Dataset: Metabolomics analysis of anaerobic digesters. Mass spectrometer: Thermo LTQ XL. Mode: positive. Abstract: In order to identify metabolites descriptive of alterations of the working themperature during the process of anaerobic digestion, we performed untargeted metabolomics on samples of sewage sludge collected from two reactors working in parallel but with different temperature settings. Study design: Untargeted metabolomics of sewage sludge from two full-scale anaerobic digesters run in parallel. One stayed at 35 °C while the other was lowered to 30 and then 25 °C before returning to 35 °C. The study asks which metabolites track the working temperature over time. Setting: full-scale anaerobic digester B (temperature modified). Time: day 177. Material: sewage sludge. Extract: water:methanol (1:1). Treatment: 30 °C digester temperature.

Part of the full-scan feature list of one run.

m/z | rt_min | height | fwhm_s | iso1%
98.975 | 18.87 | 1.4e4 | 9 | -
358.367 | 18.87 | 1.0e4 | 24 | -
158.996 | 18.89 | 1.0e5 | 9 | -
310.092 | 18.89 | 9.1e3 | 10 | -
199.001 | 18.90 | 8.6e3 | 49 | -
166.114 | 18.92 | 1.4e4 | 13 | -
117.113 | 18.92 | 9.5e3 | 19 | -
65.019 | 18.92 | 9.4e3 | 42 | -
305.157 | 18.92 | 8.3e3 | 13 | -
96.921 | 18.93 | 1.2e4 | 32 | -
139.990 | 18.93 | 1.1e4 | 40 | -
202.027 | 18.93 | 9.7e3 | 12 | -
479.276 | 18.96 | 3.7e4 | 4 | -
105.042 | 18.96 | 1.8e4 | 5 | -
118.086 | 18.96 | 1.6e4 | 7 | -
237.978 | 18.96 | 1.2e4 | 21 | -
155.154 | 18.96 | 1.0e4 | 32 | -
219.036 | 18.96 | 8.9e3 | 8 | -
200.042 | 18.96 | 8.8e3 | 8 | -
325.072 | 18.98 | 1.8e4 | 14 | -
302.305 | 18.98 | 1.0e4 | 57 | -
193.143 | 18.98 | 9.5e3 | 22 | -
567.328 | 18.98 | 9.1e3 | 14 | -
286.107 | 18.99 | 1.8e4 | 39 | -
199.180 | 19.00 | 1.1e4 | 10 | -
109.076 | 19.00 | 9.8e3 | 5 | -
138.938 | 19.00 | 8.0e3 | 5 | -
112.896 | 19.05 | 1.9e4 | 5 | -
213.934 | 19.05 | 1.1e4 | 13 | -
212.086 | 19.05 | 9.3e3 | 17 | -
464.305 | 19.05 | 8.1e3 | 29 | -
88.075 | 19.08 | 9.6e4 | 84 | -
146.093 | 19.08 | 2.3e4 | 6 | -
105.042 | 19.08 | 1.3e4 | 12 | -
181.028 | 19.10 | 2.8e5 | 133 | -
165.109 | 19.10 | 2.6e5 | 72 | -
105.042 | 19.10 | 1.7e4 | 23 | -
326.066 | 19.10 | 1.6e4 | 38 | -
168.122 | 19.10 | 9.6e3 | 15 | -
60.043 | 19.10 | 9.3e3 | 14 | -
